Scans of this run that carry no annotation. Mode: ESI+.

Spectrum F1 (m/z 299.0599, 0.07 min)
150.9865:7.36
169.9692:6.41
282.0554:13.05
283.0539:14.99
284.0350:37.77
285.0300:64.36
286.0305:17.43
299.0614:100.00

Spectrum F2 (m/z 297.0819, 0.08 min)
91.0579:28.71
114.9628:13.45
225.0426:15.56
266.9986:26.95
268.0024:8.97
281.0555:29.83
282.0573:12.68
283.0012:4.48
283.0297:100.00
284.0312:31.35
285.0326:11.62

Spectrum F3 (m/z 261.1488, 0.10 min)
109.9741:1.31
149.0252:7.90
179.1220:1.58
205.1236:3.44
231.1844:1.86
246.1290:2.06
261.1526:100.00

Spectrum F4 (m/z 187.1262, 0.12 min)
81.0709:5.37
83.0869:19.49
88.0230:100.00
101.0611:4.57
105.0713:4.73
109.1016:4.59
111.0453:5.69
130.1243:4.75
158.9454:4.64
160.9431:7.49
167.0571:8.76
187.1292:63.28

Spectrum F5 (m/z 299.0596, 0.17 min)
91.0584:10.95
107.1168:10.92
135.0072:10.59
147.0031:10.38
269.0006:12.89
284.0337:30.80
285.0303:100.00
285.9958:9.91
286.0306:13.91

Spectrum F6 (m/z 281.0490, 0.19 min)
83.0867:14.93
91.0590:37.16
95.0865:8.25
97.1030:7.79
149.0247:18.24
150.0284:38.72
173.1991:8.06
185.0090:8.79
193.8312:8.83
198.0165:14.93
225.0460:8.47
265.0240:9.11
267.0034:100.00
268.0012:24.22
268.9805:29.42
281.0511:96.09

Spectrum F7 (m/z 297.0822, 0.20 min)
91.0589:27.98
114.9630:9.14
225.0467:11.14
265.0225:4.27
266.9984:30.42
268.0008:5.97
281.0564:26.81
282.0544:6.77
283.0016:6.10
283.0300:100.00
284.0306:30.81
285.0326:12.40

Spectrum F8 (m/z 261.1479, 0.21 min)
83.0867:31.77
116.0542:47.27
126.8330:25.32
149.0245:49.46
205.1247:100.00
215.1452:50.85
219.1044:36.56
246.1271:33.92

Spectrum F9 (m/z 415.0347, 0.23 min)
91.0579:100.00
133.0099:4.89
149.8259:4.75
167.0578:6.25
173.0625:5.50
344.9763:95.80
345.9831:26.66
346.9789:9.06
415.0365:43.26

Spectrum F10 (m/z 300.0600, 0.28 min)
99.0392:47.75
139.1030:45.27
147.8471:44.27
283.0511:64.60
285.0320:100.00
286.0313:94.07

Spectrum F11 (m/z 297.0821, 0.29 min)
91.0578:30.93
114.9627:10.28
225.0458:10.94
226.0448:5.00
266.9989:29.05
268.0011:5.94
281.0560:24.99
282.0550:4.54
283.0296:100.00
284.0308:38.94
285.0327:12.70

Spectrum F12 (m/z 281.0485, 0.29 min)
77.9952:5.87
91.0587:31.67
109.8888:5.75
136.0641:6.57
137.1336:7.14
149.0245:10.93
150.0285:25.12
166.1347:6.45
198.0179:8.93
234.8667:6.62
258.0907:6.06
265.0222:14.82
266.9984:100.00
268.0039:12.87
268.9801:14.92

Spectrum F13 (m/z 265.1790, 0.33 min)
95.0867:3.63
109.1028:3.75
149.0967:3.32
177.0930:5.54
191.1082:4.70
209.1205:18.35
265.1794:100.00

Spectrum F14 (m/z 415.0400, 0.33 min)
91.0578:94.82
92.0581:5.80
175.9092:4.81
252.9924:4.91
344.9760:100.00
345.9759:36.38
346.9762:17.33
415.0374:56.45

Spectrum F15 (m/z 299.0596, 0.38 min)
91.0588:16.70
269.0011:11.76
284.0348:44.92
285.0328:49.88
286.0354:9.28
299.0613:100.00

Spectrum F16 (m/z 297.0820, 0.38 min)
91.0588:29.52
114.9629:12.55
225.0433:14.32
267.0033:29.76
268.0025:8.61
281.0556:25.39
282.0570:9.73
283.0016:5.81
283.0296:100.00
284.0358:29.52
285.0318:11.07

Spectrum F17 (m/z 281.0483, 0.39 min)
83.0864:14.36
91.0590:47.58
149.0247:14.67
150.0281:25.51
173.9519:11.88
198.0172:15.11
267.0034:97.75
268.0035:15.31
268.9819:31.88
281.0502:100.00

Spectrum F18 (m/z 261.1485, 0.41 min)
88.0228:1.67
116.0537:3.33
141.9778:1.37
149.0250:3.20
161.1341:1.69
179.1189:2.48
191.1447:2.06
205.1248:3.10
215.1467:2.09
261.1525:100.00

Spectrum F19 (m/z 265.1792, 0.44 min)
109.1023:3.74
209.1205:23.28
210.1244:4.04
225.0432:3.56
253.0159:3.06
265.1794:100.00

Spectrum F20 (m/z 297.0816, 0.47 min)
91.0578:24.08
114.9628:11.35
225.0460:11.60
226.0448:4.82
267.0032:26.83
268.0030:4.10
281.0550:30.22
282.0563:4.85
283.0013:4.58
283.0296:100.00
284.0309:29.03
285.0330:9.93

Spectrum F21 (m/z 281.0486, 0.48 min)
83.0865:17.48
91.0586:57.96
132.0648:8.95
136.1351:9.26
149.0248:15.87
150.0279:16.78
173.9511:14.20
198.0169:12.35
267.0029:95.61
268.0015:20.14
268.9806:31.81
281.0513:100.00

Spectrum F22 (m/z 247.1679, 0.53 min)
84.9602:44.36
98.9758:14.23
102.9707:7.95
116.9861:10.69
124.0871:100.00
125.0905:6.59
134.9789:8.61
134.9962:8.38
152.9889:9.03
184.9519:7.16
185.0486:4.82
192.9107:4.72
194.1337:11.43
202.9620:14.12
203.0589:8.00
203.1391:31.67
212.1444:16.83
215.0892:30.52
221.1495:4.31
223.9308:6.67
224.9309:7.44
224.9660:59.67
225.0428:10.54
225.9266:16.44
237.9079:4.37
242.9073:5.87
242.9768:19.82
247.1639:12.93

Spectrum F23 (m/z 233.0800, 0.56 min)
84.9603:59.08
99.9875:15.91
102.9706:10.91
113.9640:6.37
117.9978:13.38
121.9580:4.43
136.0084:4.12
163.0276:8.37
171.0332:5.32
187.0276:5.35
188.9711:5.87
189.0433:14.84
192.9432:5.44
206.9789:8.13
207.0538:14.39
208.9550:7.46
210.9506:100.00
215.0889:19.74
223.0421:4.66
228.9611:52.88
233.0815:30.71

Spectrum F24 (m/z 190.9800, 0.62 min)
84.9602:5.75
105.9633:100.00
107.9602:45.78
128.0192:12.95
139.9821:4.50
146.9740:6.83
149.9526:26.34
151.9495:11.60
163.0276:4.14
167.0553:12.07
167.9632:24.35
167.9768:8.45
169.0345:5.80
169.9601:11.29
169.9901:8.71

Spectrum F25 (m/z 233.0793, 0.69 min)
84.9602:58.74
99.9874:19.43
102.9706:9.53
107.9613:5.08
113.9639:14.61
117.9977:18.65
118.0875:4.24
131.9744:6.15
149.0138:4.93
163.0276:10.88
171.0329:7.47
179.1066:12.67
187.0272:5.59
188.9688:7.47
189.0433:23.75
192.9430:4.83
193.1320:5.74
194.9438:9.37
206.9790:10.58
207.0536:23.83
208.9552:8.36
210.9505:100.00
212.9512:8.56
215.0887:16.20
217.1067:7.69
223.0418:10.25
228.9612:53.27
233.0786:44.90

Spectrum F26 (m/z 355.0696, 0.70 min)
75.0273:5.06
77.0065:4.06
79.0216:10.40
81.0713:4.78
84.9610:4.22
87.0453:5.75
89.0610:6.13
91.0579:100.00
92.0581:4.20
93.0372:14.09
95.0164:18.68
117.0730:10.19
131.0889:7.29
161.0983:5.98
249.1888:7.18
254.2119:7.32
268.9774:11.65
285.0094:55.27
286.0094:16.04
286.8995:4.29
287.0121:6.31
303.0202:11.36
308.9408:4.06
313.2970:4.70
331.3038:9.27
332.3107:5.38
350.9530:4.21
355.0695:45.73

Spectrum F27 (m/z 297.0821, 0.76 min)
84.9602:9.31
87.0445:17.77
89.0609:6.49
90.9489:5.40
91.0579:21.73
107.0868:4.14
113.9641:11.22
131.9756:7.03
141.9602:7.68
159.9690:11.92
225.0434:13.04
232.9274:15.43
233.1059:9.96
250.9376:15.36
251.1171:12.15
265.0231:6.26
266.9987:27.71
268.0037:6.18
274.0997:5.31
274.9925:7.12
281.0501:29.10
282.0563:7.80
283.0015:5.32
283.0297:100.00
284.0304:32.40
285.0307:9.89

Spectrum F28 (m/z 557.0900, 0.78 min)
84.0819:10.43
86.0974:5.56
89.0606:8.87
129.1033:11.36
133.0869:5.50
154.1297:4.87
350.3945:6.56
557.0936:100.00

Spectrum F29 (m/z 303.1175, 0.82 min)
80.9456:4.77
81.0711:4.05
111.1171:35.11
116.9664:42.60
117.9674:4.16
139.9837:4.24
183.0130:32.54
184.0143:4.39
197.0286:5.71
199.1719:6.82
209.0318:6.45
211.0475:5.24
226.8935:7.68
237.0596:5.53
256.0898:5.06
257.0615:4.90
257.0860:100.00
258.0881:20.68
259.0839:5.57
280.1022:94.68
281.1040:24.08
282.1020:6.07

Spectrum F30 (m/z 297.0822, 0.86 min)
84.9603:7.79
87.0454:14.00
90.9481:7.03
91.0579:22.13
113.9641:9.62
131.9759:5.14
141.9585:7.58
159.9691:12.31
225.0425:8.92
233.1100:6.82
251.1159:6.65
256.9088:7.20
265.0247:5.54
266.9987:29.91
268.0046:7.92
274.9930:6.57
281.0559:27.83
282.0516:6.77
283.0016:5.65
283.0296:100.00
284.0300:27.64
285.0311:8.29

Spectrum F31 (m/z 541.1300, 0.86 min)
91.0588:24.16
93.0547:9.71
149.0468:8.71
151.0434:5.69
167.0554:33.42
168.0587:9.84
169.0548:24.92
223.0634:23.50
224.0639:13.63
225.0451:13.50
225.0648:19.93
226.0455:6.53
227.0440:11.93
299.0668:34.14
300.0618:41.74
301.0591:100.00
302.0594:50.88
303.0628:44.63
304.0567:11.85
346.9808:11.23
347.9807:8.11
348.9724:11.37
362.0338:6.49
363.0314:7.41
418.0435:8.11
419.0339:12.46
420.0403:6.19
507.1136:5.99

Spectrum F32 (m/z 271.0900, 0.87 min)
81.0713:13.51
84.9611:28.81
87.0455:5.18
90.9482:39.28
95.0871:9.90
107.9517:5.23
113.9639:100.00
116.9667:4.86
125.9620:5.08
131.9760:46.41
131.9883:12.10
133.9678:8.58
151.9764:20.74
192.9136:14.62
203.8867:8.03
210.9235:4.78
231.1354:20.97
243.8823:11.11
247.1160:9.23
248.9039:8.56
248.9939:5.01
249.0816:9.03
259.8760:5.03
265.1223:69.34
266.0844:4.77
266.1305:13.66
266.8906:5.18
266.9161:4.80

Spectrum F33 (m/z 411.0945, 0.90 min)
90.9488:3.35
115.0766:3.20
249.0806:2.41
301.1463:9.47
355.2326:9.00
356.2357:4.07
389.8254:3.25
411.0933:100.00

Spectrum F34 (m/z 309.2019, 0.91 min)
81.0711:17.30
83.0870:18.11
84.9607:25.30
89.0611:16.21
95.0502:13.18
95.0868:15.98
97.0662:12.50
99.0450:11.28
101.0610:32.97
105.0351:17.00
109.1023:12.45
116.9671:11.02
117.0928:12.42
123.1185:11.22
147.0823:14.25
175.0779:38.82
207.1038:13.28
209.1192:13.44
257.0884:19.31
265.1226:100.00
265.1846:78.57
270.1334:12.91
281.9020:17.11
283.1047:21.01
286.9306:18.53
287.0071:15.83
288.1425:18.21
293.1782:12.30

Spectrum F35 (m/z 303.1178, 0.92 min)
81.0706:4.56
111.1171:33.91
116.9664:41.70
139.9839:4.21
183.0159:29.83
197.0317:6.18
199.1722:6.34
208.8866:4.72
209.0321:5.17
211.0444:4.57
226.8968:4.99
237.0642:5.06
256.0909:4.50
257.0616:5.15
257.0861:100.00
258.0882:22.75
259.0888:7.82
280.1024:94.82
281.1050:22.52
282.1026:5.12

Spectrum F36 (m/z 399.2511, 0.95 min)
83.0870:23.41
98.9859:15.55
101.0611:4.60
101.0977:36.01
143.0126:16.63
147.0670:9.08
199.0762:100.00
200.0793:4.32
299.1671:38.48
378.0355:4.54

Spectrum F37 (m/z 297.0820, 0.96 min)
84.9611:6.23
87.0445:14.42
90.9491:5.28
91.0579:25.54
113.9641:9.71
131.9758:4.68
141.9602:4.73
159.9714:13.87
225.0460:8.99
228.9170:5.05
233.1098:6.74
251.1169:6.76
256.9114:5.34
265.0226:4.52
266.9988:28.25
267.9990:8.13
273.1031:4.49
274.8861:4.79
274.9229:4.36
274.9926:7.88
281.0560:31.25
282.0566:8.00
283.0020:5.29
283.0299:100.00
284.0308:34.72
285.0303:9.77

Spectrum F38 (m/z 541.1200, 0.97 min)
91.0578:11.00
149.0466:3.80
151.0439:3.62
167.0554:15.69
168.0583:6.38
169.0547:10.46
223.0632:9.32
224.0676:4.45
225.0431:6.24
225.0647:9.03
226.0464:3.06
227.0442:5.62
241.0968:3.92
299.0667:16.06
300.0616:18.62
301.0587:48.83
302.0593:26.93
303.0571:20.31
304.0574:5.32
346.9729:6.16
347.9808:4.08
348.9790:5.47
361.0326:3.64
417.0456:3.33
418.0410:4.10
419.0330:6.00
507.1148:4.23
541.1201:100.00

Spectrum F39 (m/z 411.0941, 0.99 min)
89.0610:2.38
90.9492:3.22
115.0763:2.60
301.1453:4.40
355.2327:9.95
389.8255:2.89
411.0937:100.00

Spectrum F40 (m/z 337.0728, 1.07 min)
81.0709:16.03
84.9609:21.02
95.0867:12.63
97.1021:14.80
101.0614:10.37
105.0348:10.68
120.0971:9.79
123.1187:10.04
141.1287:12.85
198.9709:13.76
203.2255:14.16
247.2327:10.49
257.0910:14.65
278.1152:9.90
297.0986:55.42
299.0672:100.00
303.1137:15.01
309.8556:39.79
314.8785:16.03
315.1061:17.60
315.8895:10.92
316.0615:46.29
317.0577:19.67

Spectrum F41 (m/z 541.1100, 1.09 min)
91.0588:17.88
93.0557:7.86
149.0467:10.72
151.0437:8.45
167.0578:28.80
168.0589:8.52
169.0550:21.90
223.0668:23.58
224.0679:10.74
225.0447:9.99
225.0648:16.31
226.0462:5.70
227.0438:10.40
283.0531:6.27
299.0610:35.77
300.0615:34.84
301.0593:100.00
302.0596:50.88
303.0577:42.74
304.0629:7.71
346.9819:8.15
347.9805:8.83
348.9774:8.48
417.0392:6.26
419.0413:10.71
507.1165:6.57

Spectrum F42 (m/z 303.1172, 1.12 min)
80.9464:5.32
81.0712:4.64
111.1171:44.80
116.9664:48.36
183.0159:33.45
184.0164:4.20
197.0318:6.19
199.1690:7.43
208.8860:4.69
209.0291:7.31
211.0471:4.56
226.8928:7.82
237.0638:6.22
256.0913:6.48
257.0617:5.10
257.0861:98.63
258.0882:23.29
259.0887:6.03
279.1109:4.33
280.1023:100.00
281.1047:21.73
282.1043:5.81

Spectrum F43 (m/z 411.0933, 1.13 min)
75.0373:1.63
90.9488:2.22
113.9938:2.22
115.0764:2.60
115.8802:1.74
299.8259:2.25
301.1430:3.87
330.8838:2.54
355.2320:9.41
389.8217:2.76
411.0933:100.00

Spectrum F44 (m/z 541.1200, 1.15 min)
91.0579:7.75
93.0555:3.41
167.0577:10.39
168.0586:4.07
169.0548:9.30
223.0634:9.34
224.0638:5.52
225.0448:3.76
225.0649:8.76
226.0452:3.21
227.0441:4.96
241.0952:1.77
299.0670:13.26
300.0616:16.53
301.0589:41.85
302.0597:23.28
303.0637:17.60
304.0634:4.99
346.9746:5.62
347.9817:3.53
348.9785:3.88
361.0296:2.55
362.0345:3.32
363.0284:2.81
419.0403:4.81
420.0396:1.77
541.1203:100.00

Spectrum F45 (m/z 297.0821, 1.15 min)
84.9610:5.47
87.0446:11.77
91.0579:22.58
113.9653:5.66
141.9602:5.73
159.9712:7.97
225.0462:11.56
251.1167:7.18
256.9123:6.34
265.0234:5.24
267.0034:28.71
267.9995:8.34
274.9881:7.46
281.0558:27.95
282.0513:7.95
283.0017:5.58
283.0297:100.00
284.0304:31.15
285.0301:11.31

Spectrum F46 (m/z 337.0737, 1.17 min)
81.0711:2.05
83.0865:2.27
84.9610:3.46
95.0869:2.76
97.1023:2.79
105.0346:2.42
129.0543:2.08
129.1399:3.00
198.9691:2.26
203.2261:2.64
237.8656:1.98
250.2652:2.13
257.0890:2.92
281.0507:2.12
283.0344:2.51
288.0554:2.37
297.0941:13.88
297.8803:2.38
299.0663:13.79
300.9343:2.22
303.1140:4.35
309.8557:3.64
310.8636:3.02
314.8783:3.15
315.1113:2.93
315.8897:2.49
316.0622:4.33
337.0730:100.00

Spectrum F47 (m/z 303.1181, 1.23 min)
81.0713:4.77
111.1171:45.70
116.9664:41.02
117.9677:4.73
123.9654:4.12
139.9840:5.25
183.0131:35.21
184.0170:4.89
197.0318:7.68
199.1697:9.76
208.8850:4.11
209.0318:7.53
211.0482:5.48
226.8940:9.46
237.0644:6.17
253.8849:5.09
257.0616:6.47
257.0860:100.00
258.0885:20.78
259.0885:7.87
280.1026:99.76
281.1039:24.15
282.1057:6.74

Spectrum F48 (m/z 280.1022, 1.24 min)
80.9465:4.13
81.0712:6.93
84.9602:11.08
87.0446:6.54
116.9664:30.79
141.1292:5.31
141.9800:4.66
149.0233:85.60
150.0266:11.91
171.9522:7.69
173.9498:6.84
183.0130:20.70
200.9217:12.27
209.0315:5.47
218.9326:8.37
228.9133:11.99
233.1061:10.51
251.1163:5.99
256.9118:9.16
257.0484:6.12
257.0614:4.80
257.0861:100.00
258.0884:22.20
259.0879:7.38
266.9998:5.56
274.9196:6.77
280.1014:59.33

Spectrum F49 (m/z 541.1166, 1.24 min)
91.0588:6.87
93.0553:2.73
149.0472:3.38
167.0577:11.73
168.0584:1.78
169.0547:6.90
223.0674:9.42
224.0680:4.42
225.0447:4.29
225.0650:7.51
226.0464:3.13
226.0666:3.17
227.0448:4.53
241.0955:1.72
299.0667:9.75
300.0617:17.36
301.0590:39.58
302.0594:20.74
303.0631:15.34
304.0630:4.57
346.9803:3.92
347.9787:3.87
348.9785:3.62
419.0397:4.57
508.1116:1.64
541.1202:100.00

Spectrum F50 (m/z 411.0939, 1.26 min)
115.0761:3.11
285.2938:2.30
301.1454:9.96
355.2311:7.51
356.2387:2.76
382.6681:2.52
401.3916:2.44
411.0938:100.00

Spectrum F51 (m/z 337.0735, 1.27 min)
81.0712:24.46
83.0869:14.08
84.9607:24.04
87.0451:14.86
87.0945:12.85
91.0588:17.93
97.1023:28.19
110.1276:13.49
129.1406:17.11
161.0107:14.80
203.2248:20.71
257.0898:19.37
297.0999:100.00
299.0659:76.27
301.1169:28.64
309.8535:21.28
315.1104:58.53
316.0600:20.90
317.0585:17.19
318.0614:20.95

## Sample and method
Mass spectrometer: Q Exactive
Run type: blank
Project: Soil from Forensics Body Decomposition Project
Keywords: Corpse, Swab, Decomposition
MassIVE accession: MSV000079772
